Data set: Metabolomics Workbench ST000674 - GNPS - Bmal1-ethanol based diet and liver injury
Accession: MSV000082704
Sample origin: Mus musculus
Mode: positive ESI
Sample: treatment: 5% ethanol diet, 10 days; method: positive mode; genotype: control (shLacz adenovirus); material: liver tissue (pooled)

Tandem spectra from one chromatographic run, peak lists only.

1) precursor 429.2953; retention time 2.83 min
Small [<15%]:
88.1115	165.0881	411.3264
Large [>15%]:
429.2991

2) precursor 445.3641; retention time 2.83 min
Small [<15%]:
59.0687	88.1136	175.1117	205.1184	259.0028	385.2867	400.2504	427.3647
Large [>15%]:
165.0908	445.3670

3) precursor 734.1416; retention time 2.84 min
Small [<15%]:
521.1388	550.1849	557.1548	594.1617	617.1799	632.1709
Large [>15%]:
616.1761	638.1605	674.2280	734.1403

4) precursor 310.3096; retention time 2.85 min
Small [<15%]:
209.1287	227.1355	237.1134	251.1289	268.1772	280.3017	292.2960	293.1616
Large [>15%]:
293.1820	310.3107

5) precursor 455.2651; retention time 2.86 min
Small [<15%]:
145.0976	336.2337
Large [>15%]:
321.2081	335.2289	395.2442	455.2643

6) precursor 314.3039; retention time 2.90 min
Large [>15%]:
91.0575	92.0597	149.0260	150.0268	261.2185	279.2346	286.1549	297.1600	297.2421	297.2829

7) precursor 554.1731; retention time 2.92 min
Small [<15%]:
207.0316	297.0851	519.1408	537.1484
Large [>15%]:
223.0639	266.9984	281.0515	355.0680	371.1001	554.1751

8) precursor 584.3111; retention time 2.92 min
Small [<15%]:
107.0487	131.0840	175.0159	231.0776	253.1174	372.1022	483.1906
Large [>15%]:
159.0802	539.2560	584.3138

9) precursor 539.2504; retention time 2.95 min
Small [<15%]:
104.1083	107.0516	231.0819	477.2548
Large [>15%]:
159.0840	184.0731	185.0749	479.2027	521.3829	539.2552

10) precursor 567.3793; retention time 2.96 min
Small [<15%]:
149.0756	360.2885	379.2886	446.2522	507.3032
Large [>15%]:
426.3335	437.3197	457.1490	549.3741	567.3820

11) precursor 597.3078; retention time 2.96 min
Small [<15%]:
241.0729	455.1329	534.3027	535.1888	537.1903
Large [>15%]:
59.0641	537.2855	597.3094

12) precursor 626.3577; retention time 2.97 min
Small [<15%]:
88.1144	165.0887	166.0944	432.3871	528.3812	530.1335	566.3130	616.1855
Large [>15%]:
433.3997	626.3628

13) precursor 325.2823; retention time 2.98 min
Small [<15%]:
88.1135	127.0840	180.1776	241.1287	290.2611	307.2930	308.2637	308.2829
Large [>15%]:
208.1703	325.2809

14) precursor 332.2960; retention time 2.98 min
Small [<15%]:
98.9861	185.1200	297.2560	297.2840
Large [>15%]:
266.2870	267.2688	314.2913	315.2335	315.2673	332.2965

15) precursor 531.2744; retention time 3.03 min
Small [<15%]:
133.0637	135.0804	235.1473	243.0947	263.1283	307.1197	397.2035	411.1819
Large [>15%]:
119.0858	531.2714

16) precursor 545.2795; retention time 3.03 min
Small [<15%]:
144.9422	159.0193	165.0297	379.1068	441.1256	485.1203
Large [>15%]:
183.0416	229.0030	435.1678	545.2741

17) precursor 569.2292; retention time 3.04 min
Small [<15%]:
465.1688
Large [>15%]:
569.2312

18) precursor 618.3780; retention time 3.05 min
Small [<15%]:
435.1717	499.1532	531.2621	557.1497	558.1384	573.3141	600.1782
Large [>15%]:
88.1123	500.1538	559.1642

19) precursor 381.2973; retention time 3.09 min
Small [<15%]:
139.1109	149.0181	260.9595	321.1880	321.2094	364.3129
Large [>15%]:
323.2243	381.2937

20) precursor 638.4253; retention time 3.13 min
Small [<15%]:
59.0643	184.0755	419.2423	582.2424	582.2809	593.3670	603.5305	620.4230	621.3154
Large [>15%]:
638.4266

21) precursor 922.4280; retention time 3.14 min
Small [<15%]:
498.1455	521.1398	594.1672	656.1693
Large [>15%]:
638.1578	922.4299

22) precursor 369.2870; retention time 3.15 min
Small [<15%]:
309.2794	310.2826
Large [>15%]:
369.2885

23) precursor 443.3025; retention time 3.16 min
Small [<15%]:
309.2098	341.2368	383.2477	383.2814
Large [>15%]:
323.2259

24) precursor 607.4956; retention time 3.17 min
Small [<15%]:
165.0888	184.0773	431.3841
Large [>15%]:
323.2249	607.4934

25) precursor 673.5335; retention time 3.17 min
Small [<15%]:
315.2254	389.2632	613.5021
Large [>15%]:
329.2432	367.2805	673.5350

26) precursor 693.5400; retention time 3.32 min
Small [<15%]:
212.0673	309.2100	367.2519	367.2705	409.2559	430.2296	633.1721
Large [>15%]:
349.2418	633.5116	693.5324

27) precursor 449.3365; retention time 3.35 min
Small [<15%]:
121.0950	149.0578	151.0750	152.0800	389.2388	431.2652
Large [>15%]:
59.0633	449.3383

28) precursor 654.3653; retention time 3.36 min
Small [<15%]:
353.1868	393.0874	525.1973	581.2725
Large [>15%]:
637.3242

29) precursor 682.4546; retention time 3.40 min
Small [<15%]:
119.0870	353.1848	505.1547	525.2111	531.2783	622.1757	665.3395
Large [>15%]:
581.2753	637.3381	682.4501

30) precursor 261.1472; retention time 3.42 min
Small [<15%]:
88.1144	261.1432
Large [>15%]:
98.9756	99.9801	99.9918	140.0025	141.0340	159.0297	160.0361	220.0750

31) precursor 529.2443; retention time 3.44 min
Small [<15%]:
95.0869	409.2568
Large [>15%]:
113.0968	361.0973	417.1501	529.2447

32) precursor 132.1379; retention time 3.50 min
Small [<15%]:
58.0684	72.0831	74.0614	90.0934	100.1122	114.1257	115.0886	115.1395
Large [>15%]:
86.0976	132.1399

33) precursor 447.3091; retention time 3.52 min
Small [<15%]:
165.0905	184.0744	230.1404	341.0288	387.2422	429.0952	429.3690	429.3867	430.3729
Large [>15%]:
447.3091

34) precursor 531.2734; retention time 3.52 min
Small [<15%]:
91.0527	133.0679	243.1073	263.1243	411.1838	472.1262
Large [>15%]:
119.0848	531.2772

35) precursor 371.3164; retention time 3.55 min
Small [<15%]:
84.0835	100.1124
Large [>15%]:
59.0628	59.0684	129.0546	354.3330

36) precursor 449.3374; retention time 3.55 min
Large [>15%]:
59.0633	449.3335

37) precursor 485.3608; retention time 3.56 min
Small [<15%]:
59.0637	88.1141	151.0733	186.0834	219.0554	425.2748	468.3383
Large [>15%]:
485.3547

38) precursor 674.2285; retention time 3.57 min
Small [<15%]:
521.1426	555.1575	557.1693	594.1738	615.1700	638.1617	674.2307
Large [>15%]:
614.1780	616.1774

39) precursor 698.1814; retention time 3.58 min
Small [<15%]:
369.1826	521.1400	550.1894	579.1302	656.1385	656.1667	663.4842
Large [>15%]:
594.1667	638.1561	698.1793

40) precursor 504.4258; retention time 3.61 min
Small [<15%]:
59.0659	88.1124	313.2628	313.2828	324.2303	353.2211	461.2608
Large [>15%]:
428.3633	446.3755	469.3509

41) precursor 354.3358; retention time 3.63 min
Small [<15%]:
59.0637	102.0948	259.1598
Large [>15%]:
88.1162	103.0723	175.1270	207.1066	319.2607	337.2997	354.3384

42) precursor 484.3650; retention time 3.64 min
Small [<15%]:
88.1130	123.0803	169.0909	211.0909	239.2401	367.0667	425.0955
Large [>15%]:
151.0777	424.3292	467.3367

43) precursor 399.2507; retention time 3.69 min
Small [<15%]:
59.0634	199.0739	298.3141	299.1610	299.1714	381.3125	382.3463
Large [>15%]:
175.0152	338.9663	399.2560

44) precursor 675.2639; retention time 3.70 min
Small [<15%]:
407.1446	498.1528	555.1361	571.1797	614.1850	639.1754
Large [>15%]:
615.1810	616.1757	617.1776	675.2630

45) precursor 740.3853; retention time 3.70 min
Large [>15%]:
88.1135	184.0732	381.2938	382.3034	413.2691	616.1810	636.1591	680.2469	681.4137	699.2439

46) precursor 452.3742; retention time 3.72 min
Small [<15%]:
137.0985	177.0974	351.1732	377.2966
Large [>15%]:
135.0797	153.0977	239.1539	417.3335	435.3521	452.3761

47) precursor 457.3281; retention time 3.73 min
Small [<15%]:
59.0615	173.0417	289.0773	323.2267	337.2458	345.1608	397.2675	397.2874	401.2238
Large [>15%]:
457.3297

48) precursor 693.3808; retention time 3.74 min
Small [<15%]:
59.0627	615.1561	633.2845
Large [>15%]:
633.1473	633.1729	693.3776

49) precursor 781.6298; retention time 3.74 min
Small [<15%]:
184.0712	397.2880	464.2792	576.5060	640.4961	721.5365	722.4723	722.5131	781.6328
Large [>15%]:
381.2970

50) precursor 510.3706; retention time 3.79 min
Small [<15%]:
88.1139	147.1149	151.0743	184.0743	233.2290	265.2523
Large [>15%]:
142.0261	369.3486	493.3519	510.3650

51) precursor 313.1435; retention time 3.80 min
Small [<15%]:
65.0392	121.0359	164.9208	222.1201	229.1651
Large [>15%]:
91.0566	149.0240	205.0858	226.1539

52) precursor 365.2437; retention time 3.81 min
Small [<15%]:
365.0334	365.1690	365.2108	365.3104	365.3374
Large [>15%]:
365.1046	365.1268	365.1863	365.2422	365.2988

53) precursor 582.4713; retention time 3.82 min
Small [<15%]:
104.1056	120.0859	403.3135
Large [>15%]:
88.1142	582.4634

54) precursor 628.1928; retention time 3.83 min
Small [<15%]:
593.1586
Large [>15%]:
223.0632	266.9990	281.0519	341.0196	355.0687	371.0998	429.0909	445.1185	628.1934

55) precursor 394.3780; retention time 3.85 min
Large [>15%]:
59.0628	149.0252	150.0246	151.0260	152.0338	195.1173	292.2607	377.3168	377.3319	394.3779

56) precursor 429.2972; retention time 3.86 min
Large [>15%]:
207.0387	341.0135

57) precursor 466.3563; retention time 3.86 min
Small [<15%]:
59.0649	139.0750	155.0092	167.0709	265.2495	407.2679	413.3005	449.3339
Large [>15%]:
449.3153	466.3579

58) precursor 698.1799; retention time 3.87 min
Small [<15%]:
88.1129	498.1476	521.1335	579.1646	637.9125	656.1702
Large [>15%]:
594.1680	638.1561	698.1820

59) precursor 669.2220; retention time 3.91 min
Small [<15%]:
219.1756	341.2386	547.1880	616.1494	639.1696	652.1710	652.3353
Large [>15%]:
59.0648	616.1801	669.2195

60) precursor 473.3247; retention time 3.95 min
Small [<15%]:
59.0631	133.0611	135.0785	301.1409	413.3141	414.2656	415.2639	456.3051
Large [>15%]:
413.2613	473.3235

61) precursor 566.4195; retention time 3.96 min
Small [<15%]:
88.1119	104.1090	124.9999	184.0724	337.2645	369.3545	507.2396	531.4222
Large [>15%]:
548.3792	566.4180

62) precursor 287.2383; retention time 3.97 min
Small [<15%]:
143.0765	185.0849	227.1493
Large [>15%]:
59.0610	102.0938	203.1410	245.1441	252.1262	252.9662

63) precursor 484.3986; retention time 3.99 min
Small [<15%]:
95.0540	137.0630	151.0710	389.3389	389.3583	407.3566	424.3441	425.1013	443.3405
Large [>15%]:
484.3960

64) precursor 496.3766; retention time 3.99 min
Small [<15%]:
74.0976	75.0458	104.1078	313.2668	414.2725	478.3875
Large [>15%]:
184.0745	453.3325	478.3616	496.3766

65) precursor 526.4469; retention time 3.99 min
Small [<15%]:
59.0649	104.1009	133.0877	341.1831	413.2639	508.3521	509.3966	509.4442
Large [>15%]:
88.1143	526.4449

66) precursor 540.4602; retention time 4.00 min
Small [<15%]:
88.1146	250.9834	283.1617
Large [>15%]:
102.1281	167.9899	284.2089	479.2776	480.3084	523.3525

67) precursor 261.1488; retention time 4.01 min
Large [>15%]:
98.9770	99.9776	140.0052	141.0018	159.0305	160.0437	201.0559	208.0095	244.1144	261.1526

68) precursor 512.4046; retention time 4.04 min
Small [<15%]:
495.3508
Large [>15%]:
133.0852	177.1125	327.2000	327.2284	379.3404	417.3475	435.3465	452.3681	495.3754

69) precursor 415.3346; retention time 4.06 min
Small [<15%]:
88.1133	89.1160	119.0850	149.0752	295.1966	302.1489	303.1403	397.3683
Large [>15%]:
338.3093	415.3389

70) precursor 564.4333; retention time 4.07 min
Small [<15%]:
88.1126	104.1052	104.1156	133.0854	173.0748	184.0660	423.3131	529.3809
Large [>15%]:
564.4382

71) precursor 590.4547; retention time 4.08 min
Small [<15%]:
149.0721	267.2672	296.3003	449.3177	530.1207
Large [>15%]:
338.3069	415.3363	527.3925	545.3971	590.4628

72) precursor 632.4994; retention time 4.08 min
Small [<15%]:
59.0615	338.3019	527.4057	614.1547	615.3742
Large [>15%]:
88.1125	415.3412	527.3918	545.4001	632.5079

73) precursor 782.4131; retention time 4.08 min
Small [<15%]:
359.2598	599.4982	641.5062	722.2025	723.4833	723.5212	764.5087	764.5438
Large [>15%]:
184.0727	782.4171

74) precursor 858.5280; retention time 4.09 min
Small [<15%]:
184.0713	201.1634	798.4986	823.4785	840.5900	841.5474
Large [>15%]:
359.2581	385.2734	841.4948	858.5218

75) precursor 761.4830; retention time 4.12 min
Small [<15%]:
179.1035	185.0760	616.1759	743.5315	744.4508
Large [>15%]:
184.0727	219.1739	614.1762	633.1755	761.4840

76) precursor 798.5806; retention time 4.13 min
Small [<15%]:
167.0323	279.1589	339.2935	762.5131
Large [>15%]:
149.0230	184.0730	391.2849	639.4977	657.5106	780.5449

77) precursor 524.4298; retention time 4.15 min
Small [<15%]:
104.1091	153.0559	279.1967	335.2585	461.3597
Large [>15%]:
184.0739	419.3498	479.3741	506.3621	524.4290

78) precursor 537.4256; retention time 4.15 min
Small [<15%]:
142.0291	184.0695	417.2839	477.2327	477.3283
Large [>15%]:
59.0638	537.4235

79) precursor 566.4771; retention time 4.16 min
Small [<15%]:
135.1155	147.1184	161.1307	163.1478	273.2550	479.3606	531.4070
Large [>15%]:
88.1135	369.3508	566.4771

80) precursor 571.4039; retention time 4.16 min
Small [<15%]:
149.0751	293.2851	322.3077	347.2966	364.3224	413.2690	553.4039
Large [>15%]:
441.3513	571.3959

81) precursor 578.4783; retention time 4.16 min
Small [<15%]:
281.2405	419.3456	448.3577	461.3602	525.4658	543.4017	560.4717
Large [>15%]:
479.3715	543.4799	561.4872

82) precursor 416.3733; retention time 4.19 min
Small [<15%]:
135.0804	191.1431	299.1660	343.2338	399.3544
Large [>15%]:
59.0622	88.1130	399.2485	399.3233	416.3717

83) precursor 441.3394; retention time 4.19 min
Large [>15%]:
149.0755	165.0897	321.2098	364.3165	364.3327	383.2926	383.3120	423.3158	423.3495	441.3450

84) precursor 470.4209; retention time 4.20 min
Large [>15%]:
100.1143	169.0855	173.1183	337.2748	351.2545	410.3014	435.3447	453.2946	453.3483	453.3923

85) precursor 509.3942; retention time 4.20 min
Small [<15%]:
59.0659	119.1310	449.2320	451.2310
Large [>15%]:
118.1196	449.2544	509.3957

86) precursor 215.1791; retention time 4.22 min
Small [<15%]:
71.9409	173.1404	174.0133
Large [>15%]:
113.9519	131.0858	131.9627	154.9792	173.0902	173.1273	198.1320

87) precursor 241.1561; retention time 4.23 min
Small [<15%]:
74.1008	98.9770	102.9719	159.0344	159.0758	183.0914
Large [>15%]:
180.9774	241.1548

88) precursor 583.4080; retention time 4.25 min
Small [<15%]:
219.1765	305.2809	376.3115	376.3286	501.3536	523.2192
Large [>15%]:
453.3441	453.3562	565.3984	583.4030

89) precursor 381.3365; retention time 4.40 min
Small [<15%]:
88.1100	364.3086
Large [>15%]:
123.0400	153.0899	294.2019	321.2149	321.3231

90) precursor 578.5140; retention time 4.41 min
Small [<15%]:
293.2503	403.3346	405.3580	419.3309	463.3795	479.3743	525.4666	543.2672
Large [>15%]:
543.4788	561.4825

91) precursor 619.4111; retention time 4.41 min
Small [<15%]:
223.0548	489.3389	507.1761	560.1510	560.1687	563.2217	563.2519	583.1731	601.4009
Large [>15%]:
619.4075

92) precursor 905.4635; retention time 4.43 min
Small [<15%]:
88.1146	367.1752	521.2081	606.5598	818.5785	845.5315	902.5823
Large [>15%]:
503.1859	905.4647

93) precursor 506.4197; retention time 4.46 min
Small [<15%]:
88.1166	165.0944	427.3709	446.3170	461.3675	489.2187
Large [>15%]:
443.3606	446.3344	488.4088	506.4266

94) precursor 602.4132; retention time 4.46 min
Small [<15%]:
104.1079	322.2356	383.3275
Large [>15%]:
543.3378	602.4131

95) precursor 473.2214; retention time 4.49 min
Small [<15%]:
117.0113	147.0208	147.1181	165.0308	210.9940	229.0009	305.0335	361.0981
Large [>15%]:
417.1584	473.2213

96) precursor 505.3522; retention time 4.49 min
Small [<15%]:
219.1066	271.2041	402.3104	447.2928	463.3582
Large [>15%]:
359.2907	417.1646	445.3380	447.3197	463.3370

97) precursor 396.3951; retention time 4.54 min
Small [<15%]:
69.0749	88.1132	337.3102	338.3470
Large [>15%]:
59.0633	396.3923

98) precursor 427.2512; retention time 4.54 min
Small [<15%]:
88.1141	162.9721	180.9800	261.0832	329.1497
Large [>15%]:
164.9852	179.0002	247.0628	427.2505

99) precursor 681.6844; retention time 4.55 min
Small [<15%]:
59.0635	343.3444	621.3027	621.4253	640.4490
Large [>15%]:
344.3492	681.6772

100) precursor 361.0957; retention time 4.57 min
Small [<15%]:
91.0523	164.0754	215.1418	240.9839	279.1160	297.1157	305.0304	305.0400
Large [>15%]:
223.0484	361.0977
